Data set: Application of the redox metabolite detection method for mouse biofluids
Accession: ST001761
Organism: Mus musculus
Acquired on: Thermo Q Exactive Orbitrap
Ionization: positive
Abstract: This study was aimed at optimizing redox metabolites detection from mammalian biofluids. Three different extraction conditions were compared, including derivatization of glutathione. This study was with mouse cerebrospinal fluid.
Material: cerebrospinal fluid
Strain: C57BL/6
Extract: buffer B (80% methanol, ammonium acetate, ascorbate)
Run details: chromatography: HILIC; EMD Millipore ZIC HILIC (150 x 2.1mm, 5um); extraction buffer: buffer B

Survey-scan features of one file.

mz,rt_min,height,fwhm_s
197.017,11.45,2.1e4,33
261.946,11.45,1.9e4,11
362.211,11.45,1.9e4,11
304.936,11.45,1.9e4,11
116.002,11.45,1.8e4,9
202.933,11.45,1.8e4,20
150.128,11.45,1.8e4,24
266.914,11.45,1.8e4,39
172.097,11.45,1.7e4,26
220.199,11.45,1.7e4,13
265.112,11.45,1.4e4,9
526.431,11.49,2.4e4,13
344.891,11.49,2.3e4,9
148.060,11.49,2.2e4,74
189.148,11.49,2.2e4,31
180.159,11.49,2.0e4,35
444.331,11.49,1.8e4,18
220.919,11.49,1.6e4,20
167.154,11.49,1.5e4,11
396.915,11.49,1.5e4,15
163.112,11.49,1.4e4,18
239.127,11.49,1.3e4,15
274.910,11.53,3.2e4,28
183.101,11.53,2.4e4,134
173.154,11.53,2.4e4,33
195.974,11.53,2.3e4,44
280.162,11.53,1.8e4,22
168.138,11.53,1.5e4,9
99.055,11.53,1.4e4,11
400.887,11.53,1.3e4,11
124.041,11.56,3.1e4,197
188.129,11.56,2.7e4,26
166.097,11.56,2.1e4,26
260.912,11.56,2.0e4,28
278.268,11.56,1.8e4,11
132.102,11.56,1.8e4,31
165.127,11.56,1.6e4,9
327.077,11.60,2.7e4,140
191.958,11.60,2.7e4,18
262.912,11.60,2.3e4,11
193.122,11.60,2.2e4,55
142.086,11.60,2.1e4,18
166.046,11.60,1.9e4,18
137.096,11.60,1.5e4,9
468.388,11.60,1.4e4,9
196.941,11.64,5.4e4,15
190.924,11.64,4.2e4,15
231.950,11.64,3.8e4,18
296.888,11.64,2.3e4,15
251.046,11.64,1.9e4,42
415.042,11.64,1.9e4,9
193.991,11.64,1.8e4,11
664.461,11.64,1.7e4,9
152.071,11.64,1.7e4,9
251.070,11.64,1.6e4,11
214.939,11.67,3.0e4,15
157.122,11.67,2.5e4,20
134.966,11.67,2.5e4,13
115.075,11.67,2.4e4,22
172.922,11.67,2.3e4,11
169.086,11.67,2.1e4,37
215.164,11.67,2.1e4,53
195.025,11.67,2.1e4,13
117.102,11.67,2.0e4,37
686.199,11.67,2.0e4,13
211.002,11.67,1.9e4,11
111.055,11.67,1.9e4,50
116.016,11.67,1.7e4,9
340.393,11.67,1.6e4,9
139.087,11.67,1.2e4,9
230.916,11.71,5.5e4,18
215.973,11.71,3.4e4,15
265.111,11.71,1.9e4,15
444.331,11.71,1.6e4,18
526.431,11.71,1.6e4,11
223.063,11.75,2.6e4,55
211.169,11.75,2.6e4,81
74.097,11.75,2.4e4,9
87.044,11.75,2.1e4,13
332.005,11.75,2.0e4,81
448.290,11.75,1.8e4,13
257.967,11.75,1.8e4,9
79.021,11.75,1.5e4,9
304.299,11.75,1.4e4,22
241.154,11.78,3.3e4,46
482.405,11.78,2.9e4,20
415.211,11.78,2.6e4,15
226.097,11.78,2.6e4,37
138.091,11.78,2.4e4,61
405.299,11.78,2.4e4,22
476.394,11.78,2.3e4,9
127.112,11.78,2.0e4,79
182.024,11.78,1.8e4,50
180.159,11.78,1.6e4,15
165.068,11.78,1.5e4,9
171.153,11.78,1.3e4,9
129.091,11.78,1.2e4,11
641.148,11.82,4.8e4,18
180.894,11.82,4.0e4,18
310.086,11.82,3.5e4,11
